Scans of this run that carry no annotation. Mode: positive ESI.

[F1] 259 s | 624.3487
622.031: 203
592.324: 111
591.319: 297
468.250: 334
467.242: 613
466.235: 1000
465.227: 157
464.221: 176
373.179: 307
343.169: 120

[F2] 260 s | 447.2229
447.222: 1000
445.256: 57
389.218: 49
376.205: 208
375.202: 934
317.198: 64
267.176: 81
250.149: 132
137.066: 138
120.087: 47

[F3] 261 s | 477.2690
477.270: 1000
451.169: 43
433.165: 32
406.254: 172
405.249: 758
369.199: 102
352.190: 38
351.190: 94
333.175: 37
247.089: 48

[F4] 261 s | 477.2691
477.270: 1000
406.251: 165
405.248: 773
369.197: 61
351.189: 77

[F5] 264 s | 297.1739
285.163: 1000
271.148: 189
212.132: 195
211.129: 434
164.076: 435
136.082: 171
126.096: 211
125.089: 223
124.082: 555
110.065: 286

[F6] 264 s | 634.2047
554.249: 107
538.237: 96
537.241: 357
536.237: 1000
534.223: 44
522.247: 43
518.224: 40

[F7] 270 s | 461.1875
461.186: 1000
459.243: 127
393.159: 140
384.156: 81
373.150: 134
372.651: 266
372.156: 88
304.195: 207
228.053: 82
120.088: 84

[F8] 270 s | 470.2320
468.308: 143
367.177: 50
351.186: 45
346.152: 246
345.148: 1000
180.107: 48
156.083: 98
110.078: 69

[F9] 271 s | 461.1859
461.186: 1000
459.244: 135
393.163: 256
373.150: 167
372.155: 164
364.142: 209
304.195: 385
286.184: 168
250.146: 144
137.066: 344

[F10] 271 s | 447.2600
447.259: 1000
445.260: 63
376.243: 200
375.239: 970
369.198: 49
351.183: 43
140.113: 43
137.066: 51
110.078: 51

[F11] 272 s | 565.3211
565.323: 1000
563.354: 365
541.183: 68
494.305: 82
493.298: 385
443.214: 153
425.203: 115
259.168: 130
177.057: 76
137.065: 72

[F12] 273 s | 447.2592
447.259: 918
445.260: 45
376.242: 230
375.239: 1000

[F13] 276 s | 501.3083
274.166: 134
273.163: 461
246.173: 202
245.169: 1000
217.175: 498
134.103: 207
132.087: 151
126.028: 117
116.078: 175
98.103: 304

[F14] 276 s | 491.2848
491.285: 1000
489.322: 40
420.268: 165
419.264: 663
369.197: 71
351.188: 74

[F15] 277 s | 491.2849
491.285: 1000
420.268: 177
419.265: 783
369.197: 56
351.188: 55

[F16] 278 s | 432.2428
432.246: 257
414.231: 338
293.215: 203
291.198: 244
258.122: 212
240.109: 419
229.060: 769
228.053: 1000
165.096: 207
109.107: 216

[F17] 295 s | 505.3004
505.301: 1000
503.298: 44
447.296: 34
435.286: 22
434.283: 120
433.280: 529
373.276: 25
355.269: 35

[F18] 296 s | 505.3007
505.301: 1000
503.339: 61
503.305: 51
471.359: 17
448.299: 19
447.294: 70
434.284: 85
433.280: 346
355.267: 36
149.101: 16

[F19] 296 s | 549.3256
549.327: 1000
547.358: 131
478.308: 89
477.306: 370
455.315: 22
399.328: 22
381.319: 34

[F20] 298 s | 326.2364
177.134: 411
159.122: 354
149.139: 384
135.123: 397
133.108: 882
132.108: 448
131.092: 378
107.092: 336
93.077: 407
86.104: 1000

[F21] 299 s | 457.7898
447.245: 123
431.266: 111
429.232: 73
411.228: 46
390.257: 107
389.254: 1000
387.240: 75
355.269: 176
159.124: 52
149.102: 135

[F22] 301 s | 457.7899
455.262: 132
447.245: 157
445.206: 63
429.236: 96
390.254: 108
389.254: 1000
355.268: 162
159.123: 82
149.102: 143
147.122: 72

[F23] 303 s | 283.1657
233.135: 263
224.130: 1000
215.125: 607
206.119: 447
200.120: 180
196.116: 121
187.112: 139
159.123: 229
145.108: 125
105.077: 124

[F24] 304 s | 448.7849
447.244: 1000
446.400: 147
446.232: 331
445.229: 243
430.238: 171
429.235: 503
411.224: 142
355.266: 552
159.122: 329
147.123: 179

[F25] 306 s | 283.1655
233.135: 249
224.130: 1000
223.121: 243
215.124: 653
206.118: 356
159.122: 237
145.106: 137
133.107: 136
107.092: 147
105.077: 152

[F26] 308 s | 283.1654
269.112: 128
233.135: 282
224.130: 1000
223.121: 135
215.125: 717
206.120: 346
200.119: 128
197.112: 141
159.122: 197
95.092: 141

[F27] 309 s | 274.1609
233.134: 237
224.129: 1000
215.125: 811
206.118: 247
196.099: 167
159.120: 167
145.106: 224
121.107: 183
105.076: 190
95.093: 173

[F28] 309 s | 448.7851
447.245: 1000
446.783: 57
446.279: 74
430.235: 82
429.234: 306
411.223: 67
356.271: 65
355.266: 295
161.139: 57
159.123: 125

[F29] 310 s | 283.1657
233.135: 252
224.130: 1000
215.125: 727
206.119: 386
200.120: 139
196.099: 165
159.123: 199
133.108: 124
105.077: 118
95.093: 117

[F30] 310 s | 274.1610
233.135: 288
224.130: 1000
215.125: 695
206.120: 424
196.100: 213
159.123: 252
147.123: 220
145.106: 253
105.076: 236
95.094: 362

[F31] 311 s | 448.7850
447.244: 1000
446.276: 83
430.237: 98
429.234: 307
411.223: 84
356.272: 69
355.266: 323
161.137: 72
159.123: 125
140.113: 75

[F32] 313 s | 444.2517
444.253: 171
429.235: 196
355.266: 141
251.180: 490
207.153: 156
159.122: 112
140.114: 191
138.097: 1000
124.082: 105
122.067: 172

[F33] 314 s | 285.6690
233.135: 324
224.130: 1000
215.125: 685
206.120: 374
200.119: 114
196.101: 146
159.123: 164
145.107: 104
105.077: 104
95.093: 137

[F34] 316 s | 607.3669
607.370: 1000
605.392: 36
605.327: 32
565.217: 36
536.348: 42
535.347: 165
486.267: 29
485.259: 99
467.250: 36
166.092: 29

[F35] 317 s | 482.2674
354.206: 115
353.204: 681
336.197: 144
335.193: 1000
317.183: 217
290.198: 88
289.195: 319
188.149: 131
176.113: 386
158.102: 135

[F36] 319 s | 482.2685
354.208: 148
353.203: 758
336.197: 173
335.193: 1000
317.183: 198
289.194: 286
241.159: 84
188.148: 134
176.112: 359
158.102: 122

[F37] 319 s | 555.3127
555.313: 1000
553.300: 135
333.209: 161
277.092: 93
189.169: 108
144.107: 119
130.055: 216
122.033: 73
119.092: 77
85.035: 113

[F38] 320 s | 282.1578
232.128: 572
223.121: 1000
215.126: 141
214.116: 546
205.113: 166
189.089: 147
159.123: 226
149.101: 142
145.108: 153
95.093: 138

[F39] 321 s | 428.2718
411.223: 120
373.278: 336
356.271: 247
355.267: 1000
261.190: 109
247.174: 155
161.138: 114
159.122: 147
147.122: 153
85.036: 109

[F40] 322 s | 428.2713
411.224: 180
373.276: 251
356.270: 278
355.267: 1000
247.173: 93
213.168: 93
161.138: 94
159.123: 121
147.123: 125
85.036: 122

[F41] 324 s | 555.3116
555.312: 1000
333.210: 203
274.115: 65
189.169: 63
183.070: 68
144.108: 106
130.093: 131
122.033: 57
119.093: 57
85.036: 196

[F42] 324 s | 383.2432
383.243: 1000
381.265: 164
367.337: 312
363.306: 432
350.309: 610
348.294: 224
346.278: 547
163.081: 324
151.081: 378
145.106: 155

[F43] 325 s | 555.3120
555.313: 1000
455.316: 192
333.210: 232
274.113: 74
189.169: 100
144.108: 148
133.109: 77
131.076: 302
130.093: 148
85.036: 221

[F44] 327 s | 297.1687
249.106: 90
232.138: 87
203.118: 515
191.065: 164
181.083: 91
174.097: 397
154.082: 241
145.077: 107
134.067: 80
123.050: 1000

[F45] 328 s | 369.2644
369.265: 1000
355.266: 371
254.209: 94
213.171: 89
159.123: 170
147.121: 137
145.106: 107
119.093: 106
107.092: 87
95.093: 91

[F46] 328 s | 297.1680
249.104: 135
232.139: 224
203.118: 471
191.067: 113
174.097: 540
160.063: 144
154.082: 270
134.065: 94
123.050: 1000
81.077: 105

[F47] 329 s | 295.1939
249.107: 86
232.141: 75
224.131: 109
203.117: 252
174.096: 318
163.082: 95
154.082: 196
153.075: 84
145.076: 92
123.051: 1000

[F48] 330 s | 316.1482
258.067: 186
242.074: 101
240.058: 358
224.064: 96
222.048: 157
204.039: 73
181.110: 107
180.107: 1000
138.098: 91
124.081: 158

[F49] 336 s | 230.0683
230.068: 982
215.043: 102
203.039: 100
202.037: 1000
174.043: 249
170.065: 99
169.058: 450
158.066: 457
156.086: 115
130.036: 120

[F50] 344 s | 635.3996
635.400: 1000
565.383: 11
564.381: 64
563.379: 188
537.238: 8
536.237: 31

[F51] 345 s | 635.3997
635.399: 1000
565.384: 15
564.382: 73
563.379: 229
536.237: 25

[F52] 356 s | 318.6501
282.032: 1000
264.021: 405
256.053: 285
240.023: 171
238.043: 330
222.011: 422
220.033: 195
210.050: 184
204.002: 305
145.107: 193

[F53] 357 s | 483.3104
483.309: 1000
481.295: 75
465.296: 40
435.252: 35
353.201: 102
335.192: 105
333.242: 107
317.182: 30
189.133: 42
149.101: 80

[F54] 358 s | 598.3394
462.272: 304
356.270: 240
355.267: 816
337.255: 198
209.069: 118
208.065: 938
190.055: 619
163.064: 115
162.061: 1000
146.066: 424

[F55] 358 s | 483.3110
483.310: 1000
481.293: 92
478.220: 53
428.219: 51
353.203: 141
335.191: 190
333.243: 77
317.184: 70
189.132: 76
149.102: 108

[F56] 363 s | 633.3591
633.358: 1000
564.381: 126
563.378: 302
536.241: 145
402.224: 116
374.228: 171
357.281: 102
261.143: 115
144.108: 122
85.037: 108

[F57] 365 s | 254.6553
225.137: 1000
217.081: 443
177.091: 567
170.084: 634
130.052: 495
109.108: 496
107.092: 683
105.077: 636
95.092: 461
93.077: 547

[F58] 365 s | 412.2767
395.229: 127
358.287: 268
357.282: 1000
275.204: 111
247.174: 139
215.185: 120
161.138: 151
149.137: 119
147.123: 162
135.123: 130

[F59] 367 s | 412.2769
395.228: 144
358.285: 268
357.282: 1000
275.204: 96
247.173: 106
215.184: 125
161.138: 154
149.139: 126
147.123: 130
135.124: 138

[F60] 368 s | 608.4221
468.273: 56
467.270: 186
465.255: 44
450.263: 124
449.260: 401
447.244: 171
432.254: 48
431.249: 153
358.285: 298
357.282: 1000

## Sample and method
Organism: Mus musculus
MS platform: impact
This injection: time: day 49 post-infection; extract: 50% methanol; health: Chagas disease (infected); infection phase: post; latitude and longitude as deposited: 32.84 N, 117.26 W; treatment: Trypanosoma cruzi infection (CL+Luc); material: feces; method: LC-MS C18 positive ESI, maXis Impact
MassIVE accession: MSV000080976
